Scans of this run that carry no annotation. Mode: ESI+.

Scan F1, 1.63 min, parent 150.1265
• MZ:150.127 ab:999
• MZ:119.085 ab:752

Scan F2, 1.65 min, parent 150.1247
• MZ:150.127 ab:999
• MZ:132.003 ab:214
• MZ:119.085 ab:201
• MZ:107.967 ab:163

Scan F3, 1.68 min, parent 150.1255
• MZ:150.128 ab:999
• MZ:91.054 ab:626
• MZ:119.086 ab:234
• MZ:132.996 ab:203
• MZ:132.006 ab:164
• MZ:123.116 ab:56

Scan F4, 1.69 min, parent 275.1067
• MZ:150.994 ab:999
• MZ:205.002 ab:961
• MZ:113.963 ab:874
• MZ:159.082 ab:778
• MZ:144.091 ab:653
• MZ:257.203 ab:615
• MZ:246.141 ab:528
• MZ:234.954 ab:519
• MZ:217.099 ab:461
• MZ:252.993 ab:394

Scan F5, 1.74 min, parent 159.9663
• MZ:97.968 ab:999
• MZ:141.959 ab:773
• MZ:141.090 ab:270
• MZ:113.960 ab:197
• MZ:118.938 ab:156
• MZ:144.073 ab:65
• MZ:109.134 ab:53

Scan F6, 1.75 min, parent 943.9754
• MZ:765.637 ab:999
• MZ:705.910 ab:789
• MZ:783.900 ab:762
• MZ:893.409 ab:718
• MZ:453.784 ab:692
• MZ:775.867 ab:648
• MZ:490.929 ab:596
• MZ:263.140 ab:587
• MZ:583.093 ab:587
• MZ:196.094 ab:561

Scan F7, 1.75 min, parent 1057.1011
• MZ:136.111 ab:999
• MZ:228.125 ab:409
• MZ:922.054 ab:230
• MZ:119.085 ab:198
• MZ:540.732 ab:179
• MZ:944.040 ab:176
• MZ:790.460 ab:168
• MZ:756.686 ab:152
• MZ:873.329 ab:147
• MZ:291.088 ab:131

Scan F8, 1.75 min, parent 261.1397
• MZ:132.105 ab:999
• MZ:153.175 ab:248
• MZ:86.100 ab:225
• MZ:194.012 ab:221
• MZ:244.865 ab:201
• MZ:244.119 ab:196
• MZ:227.038 ab:187
• MZ:180.012 ab:132
• MZ:134.158 ab:67
• MZ:99.034 ab:40

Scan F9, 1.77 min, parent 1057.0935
• MZ:136.113 ab:999
• MZ:259.065 ab:540
• MZ:119.084 ab:451
• MZ:137.121 ab:263
• MZ:139.049 ab:263
• MZ:922.016 ab:256
• MZ:923.914 ab:219
• MZ:247.084 ab:186
• MZ:614.570 ab:174
• MZ:933.615 ab:148

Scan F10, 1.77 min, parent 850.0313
• MZ:808.004 ab:999
• MZ:809.020 ab:444
• MZ:612.030 ab:293
• MZ:686.872 ab:238
• MZ:625.338 ab:228
• MZ:244.106 ab:173
• MZ:368.984 ab:168
• MZ:725.594 ab:168
• MZ:226.992 ab:151
• MZ:547.628 ab:146

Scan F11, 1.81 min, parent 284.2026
• MZ:239.149 ab:999
• MZ:267.106 ab:210
• MZ:240.153 ab:120
• MZ:217.014 ab:89
• MZ:248.282 ab:82
• MZ:133.092 ab:80
• MZ:169.051 ab:79
• MZ:156.076 ab:68
• MZ:135.143 ab:65
• MZ:268.090 ab:63

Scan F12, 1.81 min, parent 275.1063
• MZ:275.110 ab:999
• MZ:217.103 ab:161
• MZ:214.122 ab:134
• MZ:155.026 ab:107
• MZ:160.919 ab:28

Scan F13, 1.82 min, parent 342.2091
• MZ:342.211 ab:999
• MZ:297.155 ab:498
• MZ:340.021 ab:276
• MZ:326.217 ab:270
• MZ:305.185 ab:254
• MZ:188.133 ab:244
• MZ:234.152 ab:222
• MZ:232.086 ab:206
• MZ:186.131 ab:180
• MZ:163.091 ab:170

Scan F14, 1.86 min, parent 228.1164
• MZ:116.073 ab:999
• MZ:86.097 ab:948
• MZ:164.931 ab:822
• MZ:151.994 ab:759
• MZ:213.863 ab:240

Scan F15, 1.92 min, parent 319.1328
• MZ:319.137 ab:999
• MZ:302.108 ab:192
• MZ:286.941 ab:184
• MZ:317.115 ab:184
• MZ:217.864 ab:157
• MZ:151.109 ab:130
• MZ:261.128 ab:127
• MZ:303.293 ab:125
• MZ:285.092 ab:123
• MZ:257.203 ab:121

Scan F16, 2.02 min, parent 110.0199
• MZ:89.506 ab:999
• MZ:98.511 ab:897
• MZ:110.019 ab:513

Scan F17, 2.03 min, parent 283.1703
• MZ:177.108 ab:999
• MZ:133.085 ab:774
• MZ:97.099 ab:761
• MZ:265.264 ab:701
• MZ:239.151 ab:694
• MZ:89.062 ab:674
• MZ:159.014 ab:674
• MZ:171.924 ab:628
• MZ:249.849 ab:516
• MZ:223.113 ab:331

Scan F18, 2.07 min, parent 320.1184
• MZ:320.114 ab:999
• MZ:170.058 ab:516
• MZ:205.068 ab:399
• MZ:193.144 ab:369
• MZ:110.071 ab:306
• MZ:188.065 ab:294
• MZ:130.064 ab:277
• MZ:205.105 ab:273
• MZ:258.098 ab:248
• MZ:260.879 ab:244

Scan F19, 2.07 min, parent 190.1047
• MZ:144.103 ab:999
• MZ:190.107 ab:353
• MZ:173.102 ab:185
• MZ:119.086 ab:168
• MZ:118.083 ab:155
• MZ:172.091 ab:117
• MZ:178.988 ab:94
• MZ:128.947 ab:76
• MZ:150.879 ab:34
• MZ:178.905 ab:34

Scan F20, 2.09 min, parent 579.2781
• MZ:432.221 ab:999
• MZ:304.184 ab:566
• MZ:112.089 ab:540
• MZ:224.119 ab:373
• MZ:331.156 ab:369
• MZ:281.167 ab:339
• MZ:117.071 ab:334
• MZ:323.217 ab:322
• MZ:120.080 ab:304
• MZ:433.218 ab:300

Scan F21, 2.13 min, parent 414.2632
• MZ:281.103 ab:999
• MZ:414.269 ab:985
• MZ:136.064 ab:592
• MZ:248.098 ab:354
• MZ:333.171 ab:344
• MZ:247.207 ab:340
• MZ:201.122 ab:326
• MZ:120.089 ab:298
• MZ:140.061 ab:294
• MZ:384.797 ab:280

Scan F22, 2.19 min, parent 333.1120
• MZ:275.109 ab:999
• MZ:289.180 ab:246
• MZ:129.070 ab:236
• MZ:308.011 ab:236
• MZ:269.037 ab:233
• MZ:173.127 ab:220
• MZ:317.297 ab:210
• MZ:237.123 ab:202
• MZ:249.087 ab:186
• MZ:226.990 ab:149

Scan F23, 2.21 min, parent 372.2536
• MZ:327.202 ab:999
• MZ:355.160 ab:488
• MZ:354.214 ab:433
• MZ:103.041 ab:376
• MZ:177.114 ab:235
• MZ:292.174 ab:194
• MZ:195.120 ab:177
• MZ:160.095 ab:167
• MZ:355.218 ab:165
• MZ:133.091 ab:162

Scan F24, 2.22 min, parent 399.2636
• MZ:354.211 ab:999
• MZ:355.208 ab:204
• MZ:248.146 ab:190
• MZ:204.123 ab:182
• MZ:116.073 ab:178
• MZ:292.180 ab:170
• MZ:160.102 ab:140
• MZ:326.212 ab:118
• MZ:249.158 ab:112
• MZ:308.169 ab:95

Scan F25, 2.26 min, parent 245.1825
• MZ:86.098 ab:999
• MZ:130.065 ab:163
• MZ:87.099 ab:153
• MZ:129.060 ab:130
• MZ:132.101 ab:97
• MZ:130.973 ab:89
• MZ:152.155 ab:28
• MZ:210.184 ab:28

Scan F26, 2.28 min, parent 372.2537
• MZ:372.259 ab:999
• MZ:327.201 ab:930
• MZ:133.087 ab:202
• MZ:328.204 ab:175
• MZ:355.163 ab:128
• MZ:354.215 ab:106
• MZ:309.152 ab:95
• MZ:207.123 ab:60
• MZ:221.139 ab:56
• MZ:139.079 ab:53

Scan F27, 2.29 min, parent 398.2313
• MZ:248.155 ab:999
• MZ:204.123 ab:974
• MZ:354.214 ab:767
• MZ:160.098 ab:539
• MZ:242.136 ab:449
• MZ:120.082 ab:435
• MZ:355.162 ab:407
• MZ:367.987 ab:367
• MZ:114.090 ab:357
• MZ:276.148 ab:350

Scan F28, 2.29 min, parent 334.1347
• MZ:334.137 ab:999
• MZ:188.069 ab:930
• MZ:205.098 ab:903
• MZ:221.126 ab:350
• MZ:242.154 ab:336
• MZ:128.053 ab:288
• MZ:223.107 ab:285
• MZ:201.121 ab:281
• MZ:206.100 ab:278
• MZ:159.104 ab:275

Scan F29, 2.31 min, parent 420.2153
• MZ:420.220 ab:999
• MZ:378.210 ab:122
• MZ:187.104 ab:103
• MZ:211.119 ab:103
• MZ:217.099 ab:103
• MZ:184.069 ab:82
• MZ:336.170 ab:80
• MZ:373.209 ab:64
• MZ:210.105 ab:60
• MZ:375.238 ab:60

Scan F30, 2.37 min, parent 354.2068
• MZ:103.038 ab:999
• MZ:235.116 ab:810
• MZ:309.154 ab:574
• MZ:279.137 ab:551
• MZ:310.163 ab:452
• MZ:136.079 ab:393
• MZ:143.048 ab:366
• MZ:321.190 ab:362
• MZ:193.087 ab:358
• MZ:187.147 ab:303

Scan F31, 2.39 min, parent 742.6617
• MZ:742.672 ab:999
• MZ:228.118 ab:321
• MZ:736.679 ab:248
• MZ:427.061 ab:246
• MZ:432.918 ab:214
• MZ:656.844 ab:214
• MZ:504.896 ab:205
• MZ:105.072 ab:201
• MZ:313.176 ab:197
• MZ:465.943 ab:193

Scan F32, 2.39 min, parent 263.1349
• MZ:116.073 ab:999
• MZ:225.950 ab:310
• MZ:120.078 ab:243
• MZ:241.088 ab:205
• MZ:227.128 ab:197
• MZ:114.090 ab:178
• MZ:200.942 ab:154
• MZ:172.084 ab:51

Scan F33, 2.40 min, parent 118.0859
• MZ:91.056 ab:999

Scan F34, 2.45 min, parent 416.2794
• MZ:371.230 ab:999
• MZ:133.088 ab:152
• MZ:372.229 ab:132
• MZ:398.238 ab:82
• MZ:177.116 ab:72
• MZ:399.183 ab:48
• MZ:221.134 ab:35
• MZ:371.169 ab:28
• MZ:295.178 ab:23
• MZ:355.184 ab:21

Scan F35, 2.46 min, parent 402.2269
• MZ:385.208 ab:999
• MZ:402.228 ab:483
• MZ:356.214 ab:296
• MZ:163.095 ab:295
• MZ:386.212 ab:263
• MZ:125.069 ab:238
• MZ:221.150 ab:236
• MZ:103.041 ab:209
• MZ:279.083 ab:209
• MZ:371.666 ab:209

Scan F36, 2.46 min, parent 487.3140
• MZ:442.266 ab:999
• MZ:204.123 ab:306
• MZ:248.152 ab:291
• MZ:443.277 ab:198
• MZ:414.261 ab:170
• MZ:292.183 ab:166
• MZ:84.084 ab:88
• MZ:160.098 ab:85
• MZ:425.259 ab:83
• MZ:423.729 ab:79

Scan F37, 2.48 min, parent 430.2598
• MZ:430.266 ab:999
• MZ:385.213 ab:269
• MZ:103.040 ab:96
• MZ:191.089 ab:60
• MZ:218.140 ab:59
• MZ:147.053 ab:56
• MZ:163.118 ab:53
• MZ:229.125 ab:48
• MZ:235.105 ab:48
• MZ:239.091 ab:47

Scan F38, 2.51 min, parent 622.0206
• MZ:622.029 ab:999
• MZ:540.017 ab:110
• MZ:267.944 ab:55
• MZ:229.924 ab:54
• MZ:455.975 ab:53
• MZ:289.941 ab:51
• MZ:477.993 ab:51
• MZ:534.127 ab:50
• MZ:227.927 ab:48
• MZ:234.109 ab:44

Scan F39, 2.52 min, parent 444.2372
• MZ:444.243 ab:999
• MZ:442.268 ab:214
• MZ:399.185 ab:107
• MZ:292.183 ab:94
• MZ:353.192 ab:90
• MZ:191.096 ab:69
• MZ:147.066 ab:59
• MZ:279.141 ab:49
• MZ:116.073 ab:47
• MZ:162.114 ab:44

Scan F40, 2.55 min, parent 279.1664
• MZ:166.087 ab:999
• MZ:86.098 ab:830
• MZ:216.126 ab:343
• MZ:243.152 ab:311
• MZ:140.113 ab:279
• MZ:242.156 ab:265
• MZ:120.080 ab:219
• MZ:220.113 ab:201
• MZ:201.166 ab:194
• MZ:86.081 ab:187

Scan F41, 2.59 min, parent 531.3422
• MZ:486.291 ab:999
• MZ:248.149 ab:229
• MZ:292.175 ab:221
• MZ:487.294 ab:218
• MZ:336.205 ab:209
• MZ:204.122 ab:102
• MZ:458.290 ab:98
• MZ:160.097 ab:97
• MZ:468.281 ab:83
• MZ:516.290 ab:70

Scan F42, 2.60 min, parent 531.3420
• MZ:486.291 ab:999
• MZ:487.295 ab:379
• MZ:336.201 ab:243
• MZ:248.146 ab:226
• MZ:204.122 ab:193
• MZ:292.174 ab:154
• MZ:160.097 ab:119
• MZ:424.249 ab:100
• MZ:380.229 ab:95
• MZ:220.153 ab:84

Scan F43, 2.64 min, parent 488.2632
• MZ:443.214 ab:999
• MZ:103.039 ab:720
• MZ:443.253 ab:538
• MZ:397.218 ab:531
• MZ:235.119 ab:513
• MZ:215.145 ab:341
• MZ:220.164 ab:314
• MZ:133.094 ab:309
• MZ:221.137 ab:294
• MZ:486.293 ab:294

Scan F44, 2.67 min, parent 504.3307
• MZ:504.335 ab:999
• MZ:459.279 ab:251
• MZ:460.287 ab:65
• MZ:177.114 ab:54
• MZ:486.284 ab:45
• MZ:459.332 ab:27
• MZ:501.311 ab:20
• MZ:221.141 ab:17
• MZ:461.282 ab:16
• MZ:89.061 ab:15

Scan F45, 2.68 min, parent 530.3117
• MZ:530.314 ab:999
• MZ:292.178 ab:393
• MZ:248.148 ab:258
• MZ:336.202 ab:202
• MZ:204.120 ab:181
• MZ:160.097 ab:173
• MZ:249.151 ab:98
• MZ:424.270 ab:97
• MZ:468.286 ab:84
• MZ:308.204 ab:70

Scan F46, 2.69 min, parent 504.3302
• MZ:504.338 ab:999
• MZ:459.279 ab:232
• MZ:486.292 ab:61
• MZ:133.087 ab:58
• MZ:460.290 ab:48
• MZ:89.061 ab:34
• MZ:177.110 ab:32
• MZ:103.042 ab:20
• MZ:487.235 ab:17
• MZ:175.093 ab:15

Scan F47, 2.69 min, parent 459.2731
• MZ:133.086 ab:999
• MZ:177.111 ab:701
• MZ:89.062 ab:685
• MZ:221.137 ab:226
• MZ:353.210 ab:119
• MZ:134.090 ab:103
• MZ:371.228 ab:103
• MZ:372.224 ab:103
• MZ:415.250 ab:99
• MZ:130.053 ab:88

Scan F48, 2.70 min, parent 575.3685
• MZ:530.316 ab:999
• MZ:336.202 ab:324
• MZ:248.149 ab:252
• MZ:531.326 ab:225
• MZ:292.174 ab:207
• MZ:204.124 ab:100
• MZ:293.177 ab:92
• MZ:380.228 ab:85
• MZ:532.328 ab:73
• MZ:220.151 ab:70

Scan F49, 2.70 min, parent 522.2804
• MZ:522.284 ab:999
• MZ:520.329 ab:476
• MZ:519.321 ab:417
• MZ:399.839 ab:209
• MZ:520.256 ab:187
• MZ:417.192 ab:178
• MZ:462.875 ab:171
• MZ:355.169 ab:169
• MZ:374.166 ab:151
• MZ:298.974 ab:149

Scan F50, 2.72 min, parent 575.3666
• MZ:530.317 ab:999
• MZ:292.176 ab:285
• MZ:531.323 ab:285
• MZ:560.324 ab:240
• MZ:336.201 ab:137
• MZ:479.246 ab:124
• MZ:278.150 ab:90
• MZ:424.252 ab:86
• MZ:248.151 ab:81
• MZ:504.287 ab:79

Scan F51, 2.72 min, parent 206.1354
• MZ:206.139 ab:999
• MZ:188.128 ab:123
• MZ:170.118 ab:105
• MZ:102.057 ab:85
• MZ:103.059 ab:60
• MZ:186.958 ab:58
• MZ:124.075 ab:53
• MZ:187.957 ab:33
• MZ:109.066 ab:12

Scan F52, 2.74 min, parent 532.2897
• MZ:487.240 ab:999
• MZ:441.230 ab:559
• MZ:433.203 ab:291
• MZ:279.131 ab:241
• MZ:496.027 ab:234
• MZ:405.183 ab:232
• MZ:473.191 ab:217
• MZ:207.125 ab:208
• MZ:525.770 ab:208
• MZ:265.144 ab:204

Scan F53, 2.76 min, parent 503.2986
• MZ:503.305 ab:999
• MZ:177.113 ab:410
• MZ:133.087 ab:391
• MZ:103.039 ab:339
• MZ:487.241 ab:270
• MZ:89.062 ab:204
• MZ:221.139 ab:123
• MZ:265.166 ab:97
• MZ:459.280 ab:81
• MZ:441.238 ab:73

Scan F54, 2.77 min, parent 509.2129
• MZ:451.217 ab:999
• MZ:421.993 ab:857
• MZ:177.108 ab:842
• MZ:333.156 ab:826
• MZ:393.213 ab:794
• MZ:198.111 ab:755
• MZ:361.200 ab:739
• MZ:269.164 ab:724
• MZ:470.207 ab:716
• MZ:220.104 ab:700

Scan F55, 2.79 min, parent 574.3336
• MZ:574.339 ab:999
• MZ:380.230 ab:346
• MZ:336.203 ab:318
• MZ:292.175 ab:264
• MZ:248.149 ab:205
• MZ:546.347 ab:147
• MZ:424.261 ab:132
• MZ:530.323 ab:113
• MZ:425.255 ab:95
• MZ:468.279 ab:87

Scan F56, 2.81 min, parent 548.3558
• MZ:548.364 ab:999
• MZ:503.301 ab:329
• MZ:103.040 ab:194
• MZ:531.248 ab:167
• MZ:191.097 ab:129
• MZ:235.107 ab:115
• MZ:103.076 ab:110
• MZ:504.308 ab:101
• MZ:104.040 ab:100
• MZ:133.086 ab:97

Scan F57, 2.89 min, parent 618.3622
• MZ:292.177 ab:999
• MZ:337.201 ab:344
• MZ:574.351 ab:341
• MZ:287.950 ab:320
• MZ:604.293 ab:311
• MZ:380.231 ab:290
• MZ:393.971 ab:282
• MZ:204.119 ab:264
• MZ:264.155 ab:264
• MZ:288.058 ab:249

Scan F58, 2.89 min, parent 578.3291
• MZ:561.313 ab:999
• MZ:103.039 ab:460
• MZ:147.066 ab:330
• MZ:133.086 ab:253
• MZ:562.314 ab:186
• MZ:575.604 ab:150
• MZ:576.343 ab:148
• MZ:531.311 ab:136
• MZ:177.110 ab:133
• MZ:339.292 ab:124

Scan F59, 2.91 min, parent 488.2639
• MZ:488.266 ab:999
• MZ:425.239 ab:383
• MZ:395.229 ab:354
• MZ:366.121 ab:337
• MZ:279.153 ab:279
• MZ:335.016 ab:260
• MZ:286.152 ab:250
• MZ:367.198 ab:245
• MZ:228.121 ab:240
• MZ:301.044 ab:235

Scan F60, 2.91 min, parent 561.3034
• MZ:561.308 ab:999
• MZ:547.336 ab:593
• MZ:177.110 ab:380
• MZ:510.747 ab:380
• MZ:428.226 ab:353
• MZ:420.248 ab:339
• MZ:103.038 ab:289
• MZ:375.188 ab:272
• MZ:390.819 ab:269
• MZ:406.680 ab:269

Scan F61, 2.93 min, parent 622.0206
• MZ:622.030 ab:999
• MZ:620.350 ab:397
• MZ:620.257 ab:126
• MZ:103.038 ab:101
• MZ:561.243 ab:97
• MZ:619.255 ab:95
• MZ:539.998 ab:61
• MZ:331.948 ab:45
• MZ:455.988 ab:45
• MZ:133.091 ab:40

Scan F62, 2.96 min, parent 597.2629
• MZ:594.583 ab:999
• MZ:364.924 ab:909
• MZ:595.308 ab:854
• MZ:272.147 ab:778
• MZ:539.269 ab:778
• MZ:595.347 ab:695
• MZ:268.158 ab:585
• MZ:273.142 ab:579
• MZ:266.098 ab:524
• MZ:181.061 ab:516

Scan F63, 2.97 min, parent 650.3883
• MZ:650.395 ab:999
• MZ:605.334 ab:170
• MZ:147.065 ab:147
• MZ:394.249 ab:108
• MZ:133.080 ab:103
• MZ:629.249 ab:102
• MZ:570.397 ab:101
• MZ:372.181 ab:99
• MZ:561.331 ab:87
• MZ:426.190 ab:81

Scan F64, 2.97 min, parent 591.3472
• MZ:591.350 ab:999
• MZ:575.338 ab:974
• MZ:293.171 ab:338
• MZ:352.240 ab:274
• MZ:358.162 ab:229
• MZ:550.250 ab:229
• MZ:258.100 ab:224
• MZ:326.186 ab:215
• MZ:544.378 ab:215
• MZ:557.329 ab:213

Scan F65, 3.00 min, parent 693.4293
• MZ:676.410 ab:999
• MZ:438.265 ab:968
• MZ:677.418 ab:916
• MZ:394.240 ab:731
• MZ:306.190 ab:632
• MZ:483.299 ab:435
• MZ:153.092 ab:432
• MZ:482.290 ab:407
• MZ:350.214 ab:404
• MZ:395.255 ab:385

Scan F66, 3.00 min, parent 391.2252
• MZ:368.674 ab:999
• MZ:221.114 ab:919
• MZ:98.090 ab:812
• MZ:229.070 ab:767
• MZ:193.128 ab:758
• MZ:124.037 ab:749
• MZ:322.205 ab:714
• MZ:389.160 ab:651
• MZ:319.106 ab:625
• MZ:328.178 ab:607

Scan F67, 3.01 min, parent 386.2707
• MZ:369.251 ab:999
• MZ:133.086 ab:467
• MZ:336.205 ab:396
• MZ:292.172 ab:321
• MZ:374.233 ab:319
• MZ:223.136 ab:279
• MZ:364.697 ab:249
• MZ:134.090 ab:244
• MZ:195.127 ab:242
• MZ:147.104 ab:239

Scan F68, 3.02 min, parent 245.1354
• MZ:245.138 ab:999
• MZ:228.130 ab:166
• MZ:209.128 ab:107
• MZ:171.101 ab:98
• MZ:111.084 ab:92
• MZ:181.052 ab:87
• MZ:227.125 ab:72
• MZ:81.069 ab:68
• MZ:153.126 ab:68
• MZ:153.082 ab:61

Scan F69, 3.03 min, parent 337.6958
• MZ:329.191 ab:999
• MZ:329.689 ab:991
• MZ:166.091 ab:544
• MZ:133.087 ab:405
• MZ:206.062 ab:405
• MZ:303.147 ab:405
• MZ:210.112 ab:389
• MZ:283.082 ab:352
• MZ:107.101 ab:348
• MZ:266.173 ab:348

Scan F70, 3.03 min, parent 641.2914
• MZ:641.296 ab:999
• MZ:583.282 ab:137
• MZ:525.302 ab:113
• MZ:623.538 ab:103
• MZ:187.086 ab:94
• MZ:584.291 ab:93
• MZ:561.959 ab:88
• MZ:630.509 ab:85
• MZ:439.192 ab:83
• MZ:590.324 ab:82

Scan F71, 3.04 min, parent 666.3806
• MZ:666.390 ab:999
• MZ:622.028 ab:410
• MZ:103.039 ab:319
• MZ:649.363 ab:170
• MZ:623.036 ab:137
• MZ:664.408 ab:110
• MZ:650.360 ab:106
• MZ:163.097 ab:72
• MZ:207.121 ab:59
• MZ:540.009 ab:53

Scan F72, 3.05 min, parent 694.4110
• MZ:694.419 ab:999
• MZ:131.042 ab:225
• MZ:692.418 ab:172
• MZ:427.252 ab:160
• MZ:110.071 ab:126
• MZ:453.133 ab:112
• MZ:658.157 ab:112
• MZ:286.140 ab:106
• MZ:623.956 ab:105
• MZ:369.725 ab:104

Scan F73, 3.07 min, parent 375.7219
• MZ:89.060 ab:999
• MZ:169.108 ab:826
• MZ:133.084 ab:811
• MZ:235.152 ab:769
• MZ:176.129 ab:732
• MZ:336.201 ab:596
• MZ:311.192 ab:575
• MZ:177.119 ab:539
• MZ:279.180 ab:492
• MZ:292.161 ab:476

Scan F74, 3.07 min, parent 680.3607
• MZ:103.042 ab:999
• MZ:133.088 ab:836
• MZ:177.109 ab:618
• MZ:131.070 ab:532
• MZ:663.348 ab:470
• MZ:221.139 ab:434
• MZ:592.355 ab:422
• MZ:235.117 ab:387
• MZ:180.072 ab:321
• MZ:178.143 ab:315

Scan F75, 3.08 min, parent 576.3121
• MZ:576.321 ab:999
• MZ:129.101 ab:309
• MZ:191.095 ab:292
• MZ:501.073 ab:273
• MZ:469.751 ab:270
• MZ:467.941 ab:267
• MZ:207.101 ab:256
• MZ:236.089 ab:245
• MZ:284.157 ab:225
• MZ:423.246 ab:223

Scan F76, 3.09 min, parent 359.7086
• MZ:104.054 ab:999
• MZ:89.063 ab:917
• MZ:133.085 ab:630
• MZ:129.099 ab:543
• MZ:351.701 ab:491
• MZ:351.203 ab:443
• MZ:352.197 ab:439
• MZ:90.064 ab:434
• MZ:144.076 ab:434
• MZ:276.140 ab:434

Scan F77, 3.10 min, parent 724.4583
• MZ:724.468 ab:999
• MZ:625.358 ab:197
• MZ:662.965 ab:170
• MZ:167.109 ab:146
• MZ:523.072 ab:144
• MZ:674.774 ab:144
• MZ:275.132 ab:143
• MZ:332.174 ab:143
• MZ:385.051 ab:140
• MZ:651.640 ab:140

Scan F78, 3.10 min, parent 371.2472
• MZ:77.064 ab:999
• MZ:276.083 ab:964
• MZ:225.009 ab:921
• MZ:87.054 ab:904
• MZ:307.982 ab:879
• MZ:356.223 ab:861
• MZ:369.220 ab:861
• MZ:369.178 ab:818
• MZ:163.109 ab:784
• MZ:133.086 ab:706

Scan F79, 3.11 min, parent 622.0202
• MZ:622.029 ab:999
• MZ:432.192 ab:234
• MZ:540.014 ab:123
• MZ:431.139 ab:105
• MZ:432.144 ab:103
• MZ:133.089 ab:91
• MZ:437.139 ab:61
• MZ:433.193 ab:54
• MZ:619.320 ab:50
• MZ:606.065 ab:48

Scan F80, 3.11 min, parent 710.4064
• MZ:710.416 ab:999
• MZ:177.114 ab:158
• MZ:89.062 ab:100
• MZ:708.450 ab:94
• MZ:708.511 ab:88
• MZ:689.848 ab:86
• MZ:693.387 ab:86
• MZ:131.072 ab:84
• MZ:694.407 ab:72
• MZ:417.172 ab:72

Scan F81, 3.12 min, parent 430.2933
• MZ:413.272 ab:999
• MZ:430.297 ab:549
• MZ:284.066 ab:312
• MZ:423.736 ab:293
• MZ:261.046 ab:288
• MZ:228.122 ab:251
• MZ:292.175 ab:249
• MZ:240.126 ab:239
• MZ:102.063 ab:226
• MZ:224.116 ab:224

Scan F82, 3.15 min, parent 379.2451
• MZ:370.731 ab:999
• MZ:89.062 ab:882
• MZ:133.088 ab:471
• MZ:177.114 ab:445
• MZ:373.206 ab:395
• MZ:221.136 ab:309
• MZ:178.122 ab:302
• MZ:265.166 ab:250
• MZ:243.153 ab:235
• MZ:166.088 ab:219

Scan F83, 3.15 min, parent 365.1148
• MZ:133.087 ab:999
• MZ:89.059 ab:691
• MZ:221.148 ab:560
• MZ:178.117 ab:504
• MZ:261.017 ab:417
• MZ:307.160 ab:417
• MZ:177.107 ab:382
• MZ:217.099 ab:378
• MZ:243.138 ab:365
• MZ:157.101 ab:361

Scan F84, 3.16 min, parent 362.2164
• MZ:326.231 ab:999
• MZ:177.113 ab:520
• MZ:133.091 ab:486
• MZ:103.041 ab:449
• MZ:251.204 ab:280
• MZ:80.058 ab:264
• MZ:87.048 ab:222
• MZ:89.055 ab:209
• MZ:325.166 ab:201
• MZ:139.084 ab:190

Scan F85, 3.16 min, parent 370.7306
• MZ:103.041 ab:999
• MZ:133.088 ab:822
• MZ:89.059 ab:584
• MZ:177.123 ab:567
• MZ:353.221 ab:435
• MZ:87.047 ab:345
• MZ:178.112 ab:303
• MZ:353.273 ab:272
• MZ:277.154 ab:244
• MZ:137.129 ab:236

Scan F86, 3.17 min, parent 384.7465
• MZ:243.143 ab:999
• MZ:133.086 ab:752
• MZ:302.677 ab:689
• MZ:221.138 ab:683
• MZ:199.094 ab:670
• MZ:103.039 ab:651
• MZ:228.126 ab:607
• MZ:235.121 ab:582
• MZ:117.094 ab:550
• MZ:147.065 ab:531

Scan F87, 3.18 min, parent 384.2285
• MZ:133.086 ab:999
• MZ:177.112 ab:617
• MZ:89.060 ab:591
• MZ:384.232 ab:441
• MZ:124.082 ab:272
• MZ:265.168 ab:157
• MZ:221.137 ab:135
• MZ:134.089 ab:119
• MZ:135.103 ab:109
• MZ:169.092 ab:107

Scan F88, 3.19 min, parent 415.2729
• MZ:133.086 ab:999
• MZ:228.118 ab:393
• MZ:397.223 ab:350
• MZ:89.060 ab:316
• MZ:264.184 ab:310
• MZ:88.049 ab:300
• MZ:229.148 ab:300
• MZ:363.993 ab:273
• MZ:406.769 ab:270
• MZ:412.663 ab:266

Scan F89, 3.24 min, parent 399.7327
• MZ:383.264 ab:999
• MZ:177.114 ab:314
• MZ:384.266 ab:306
• MZ:161.117 ab:247
• MZ:233.123 ab:208
• MZ:147.064 ab:196
• MZ:103.041 ab:184
• MZ:105.048 ab:184
• MZ:162.121 ab:175
• MZ:375.215 ab:169

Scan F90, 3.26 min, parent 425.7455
• MZ:406.249 ab:999
• MZ:133.089 ab:874
• MZ:177.116 ab:783
• MZ:417.751 ab:727
• MZ:188.104 ab:653
• MZ:232.126 ab:643
• MZ:415.258 ab:629
• MZ:418.246 ab:548
• MZ:417.237 ab:545
• MZ:221.137 ab:433

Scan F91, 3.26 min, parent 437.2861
• MZ:435.227 ab:999
• MZ:353.224 ab:707
• MZ:130.063 ab:570
• MZ:221.136 ab:404
• MZ:334.133 ab:404
• MZ:115.078 ab:395
• MZ:377.215 ab:351
• MZ:290.810 ab:331
• MZ:343.185 ab:327
• MZ:191.092 ab:317

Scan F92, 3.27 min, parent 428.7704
• MZ:103.042 ab:999
• MZ:133.085 ab:904
• MZ:177.114 ab:588
• MZ:89.061 ab:328
• MZ:383.260 ab:285
• MZ:270.167 ab:239
• MZ:117.089 ab:210
• MZ:414.174 ab:208
• MZ:188.102 ab:200
• MZ:410.103 ab:196

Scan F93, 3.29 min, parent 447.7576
• MZ:133.086 ab:999
• MZ:177.113 ab:723
• MZ:439.252 ab:496
• MZ:439.755 ab:471
• MZ:436.778 ab:420
• MZ:89.061 ab:380
• MZ:428.770 ab:309
• MZ:254.145 ab:219
• MZ:188.106 ab:193
• MZ:210.113 ab:181

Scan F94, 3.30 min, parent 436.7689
• MZ:133.086 ab:999
• MZ:89.062 ab:616
• MZ:177.113 ab:404
• MZ:199.126 ab:404
• MZ:221.137 ab:371
• MZ:435.218 ab:245
• MZ:103.042 ab:237
• MZ:428.259 ab:200
• MZ:129.108 ab:175
• MZ:233.077 ab:174

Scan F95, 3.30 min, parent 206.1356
• MZ:206.138 ab:999
• MZ:188.129 ab:160
• MZ:178.121 ab:89
• MZ:160.128 ab:44
• MZ:179.123 ab:42
• MZ:166.970 ab:32
• MZ:103.075 ab:31
• MZ:170.119 ab:23
• MZ:171.122 ab:22

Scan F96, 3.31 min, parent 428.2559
• MZ:133.087 ab:999
• MZ:89.062 ab:299
• MZ:177.115 ab:206
• MZ:353.221 ab:138
• MZ:134.088 ab:109
• MZ:103.043 ab:107
• MZ:271.169 ab:106
• MZ:199.133 ab:103
• MZ:147.104 ab:99
• MZ:421.756 ab:99

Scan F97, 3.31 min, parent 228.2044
• MZ:228.205 ab:999
• MZ:183.148 ab:966
• MZ:95.055 ab:653
• MZ:212.106 ab:633
• MZ:204.965 ab:620
• MZ:149.068 ab:509
• MZ:211.092 ab:379
• MZ:162.898 ab:326
• MZ:211.160 ab:281
• MZ:211.946 ab:170

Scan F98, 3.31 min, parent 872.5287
• MZ:177.113 ab:999
• MZ:354.220 ab:549
• MZ:233.077 ab:530
• MZ:221.139 ab:483
• MZ:601.778 ab:459
• MZ:788.019 ab:426
• MZ:350.138 ab:412
• MZ:428.704 ab:398
• MZ:781.099 ab:398
• MZ:379.784 ab:393

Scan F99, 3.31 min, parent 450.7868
• MZ:449.268 ab:999
• MZ:193.050 ab:585
• MZ:431.197 ab:315
• MZ:133.087 ab:240
• MZ:435.241 ab:158
• MZ:195.056 ab:153
• MZ:237.077 ab:122
• MZ:89.063 ab:117
• MZ:325.134 ab:86
• MZ:177.117 ab:77

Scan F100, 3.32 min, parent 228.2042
• MZ:183.148 ab:999
• MZ:156.135 ab:262
• MZ:149.068 ab:193

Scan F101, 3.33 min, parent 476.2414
• MZ:133.093 ab:999
• MZ:237.074 ab:786
• MZ:208.044 ab:675
• MZ:193.056 ab:543
• MZ:286.997 ab:543
• MZ:284.131 ab:518
• MZ:147.062 ab:502
• MZ:175.090 ab:502
• MZ:397.652 ab:492
• MZ:473.758 ab:492

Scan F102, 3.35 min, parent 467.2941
• MZ:133.087 ab:999
• MZ:177.113 ab:928
• MZ:459.289 ab:562
• MZ:221.139 ab:490
• MZ:89.062 ab:460
• MZ:458.791 ab:431
• MZ:461.268 ab:341
• MZ:450.278 ab:312
• MZ:450.783 ab:275
• MZ:459.790 ab:272

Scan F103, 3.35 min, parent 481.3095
• MZ:89.061 ab:999
• MZ:479.749 ab:876
• MZ:481.303 ab:833
• MZ:414.223 ab:767
• MZ:451.821 ab:739
• MZ:133.083 ab:731
• MZ:199.106 ab:709
• MZ:356.692 ab:622
• MZ:249.173 ab:608
• MZ:143.116 ab:586

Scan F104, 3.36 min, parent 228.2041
• MZ:210.118 ab:999
• MZ:105.070 ab:876
• MZ:212.128 ab:506
• MZ:156.136 ab:259
• MZ:184.054 ab:136

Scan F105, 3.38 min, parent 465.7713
• MZ:133.086 ab:999
• MZ:464.238 ab:869
• MZ:177.110 ab:825
• MZ:450.783 ab:727
• MZ:405.244 ab:722
• MZ:463.112 ab:706
• MZ:463.240 ab:657
• MZ:103.042 ab:652
• MZ:341.144 ab:505
• MZ:389.723 ab:500

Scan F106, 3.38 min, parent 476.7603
• MZ:237.074 ab:999
• MZ:468.248 ab:989
• MZ:103.046 ab:863
• MZ:133.089 ab:833
• MZ:166.090 ab:753
• MZ:134.098 ab:658
• MZ:274.177 ab:608
• MZ:469.746 ab:547
• MZ:281.170 ab:522
• MZ:207.123 ab:507

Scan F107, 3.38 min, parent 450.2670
• MZ:145.062 ab:999
• MZ:358.751 ab:999
• MZ:273.984 ab:946
• MZ:245.183 ab:852
• MZ:323.143 ab:841
• MZ:228.122 ab:767
• MZ:120.080 ab:736
• MZ:424.233 ab:736
• MZ:237.074 ab:705
• MZ:411.023 ab:683

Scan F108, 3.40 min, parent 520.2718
• MZ:520.274 ab:999
• MZ:193.049 ab:181
• MZ:476.230 ab:160
• MZ:462.804 ab:108
• MZ:163.126 ab:100
• MZ:498.248 ab:100
• MZ:148.107 ab:95
• MZ:280.893 ab:93
• MZ:213.134 ab:82
• MZ:502.217 ab:82

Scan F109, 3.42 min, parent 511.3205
• MZ:133.087 ab:999
• MZ:502.817 ab:501
• MZ:177.112 ab:443
• MZ:505.289 ab:433
• MZ:221.137 ab:234
• MZ:503.314 ab:216
• MZ:89.059 ab:208
• MZ:505.792 ab:204
• MZ:511.325 ab:172
• MZ:210.117 ab:149

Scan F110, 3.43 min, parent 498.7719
• MZ:497.200 ab:999
• MZ:177.112 ab:488
• MZ:87.046 ab:384
• MZ:496.810 ab:354
• MZ:450.274 ab:280
• MZ:487.798 ab:254
• MZ:467.269 ab:243
• MZ:103.037 ab:240
• MZ:232.132 ab:240
• MZ:259.039 ab:238

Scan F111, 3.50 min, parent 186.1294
• MZ:163.116 ab:999
• MZ:145.104 ab:378
• MZ:186.132 ab:240
• MZ:164.128 ab:229
• MZ:151.152 ab:217
• MZ:127.098 ab:162
• MZ:180.983 ab:148
• MZ:108.093 ab:136
• MZ:117.083 ab:136
• MZ:145.954 ab:130

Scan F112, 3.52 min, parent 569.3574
• MZ:133.083 ab:999
• MZ:567.299 ab:597
• MZ:177.112 ab:454
• MZ:131.073 ab:341
• MZ:383.225 ab:293
• MZ:567.794 ab:291
• MZ:339.730 ab:251
• MZ:560.343 ab:247
• MZ:178.113 ab:237
• MZ:357.208 ab:222

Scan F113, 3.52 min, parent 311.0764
• MZ:156.011 ab:999
• MZ:113.964 ab:882
• MZ:230.080 ab:641
• MZ:271.043 ab:518
• MZ:227.882 ab:493
• MZ:173.130 ab:456
• MZ:161.133 ab:450
• MZ:253.298 ab:450
• MZ:291.118 ab:450
• MZ:156.080 ab:407

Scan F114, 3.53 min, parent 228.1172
• MZ:151.112 ab:999
• MZ:211.208 ab:175

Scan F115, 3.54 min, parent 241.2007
• MZ:241.201 ab:999
• MZ:201.192 ab:521
• MZ:123.116 ab:462
• MZ:81.069 ab:457
• MZ:226.187 ab:393
• MZ:189.126 ab:388
• MZ:236.939 ab:383
• MZ:223.128 ab:361
• MZ:188.160 ab:345
• MZ:113.093 ab:308

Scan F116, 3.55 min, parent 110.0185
• MZ:87.004 ab:999
• MZ:77.002 ab:470

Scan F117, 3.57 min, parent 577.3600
• MZ:133.084 ab:999
• MZ:193.048 ab:542
• MZ:177.115 ab:440
• MZ:221.144 ab:332
• MZ:563.266 ab:235
• MZ:574.388 ab:215
• MZ:90.065 ab:205
• MZ:279.139 ab:203
• MZ:309.196 ab:194
• MZ:298.672 ab:193

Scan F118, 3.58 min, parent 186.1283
• MZ:163.113 ab:999
• MZ:127.090 ab:543
• MZ:145.105 ab:254
• MZ:117.937 ab:248
• MZ:99.972 ab:220
• MZ:140.091 ab:175
• MZ:148.080 ab:147
• MZ:168.107 ab:134
• MZ:100.966 ab:122
• MZ:145.930 ab:122

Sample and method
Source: Homo sapiens
MS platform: maXis
Study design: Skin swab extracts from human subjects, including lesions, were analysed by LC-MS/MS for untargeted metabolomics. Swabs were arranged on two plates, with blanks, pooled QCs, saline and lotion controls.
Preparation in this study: Skin swab extracts analysed by LC-MS/MS on a maXis qTOF instrument.
Sample: material: skin swab extract
Study: skin swabs
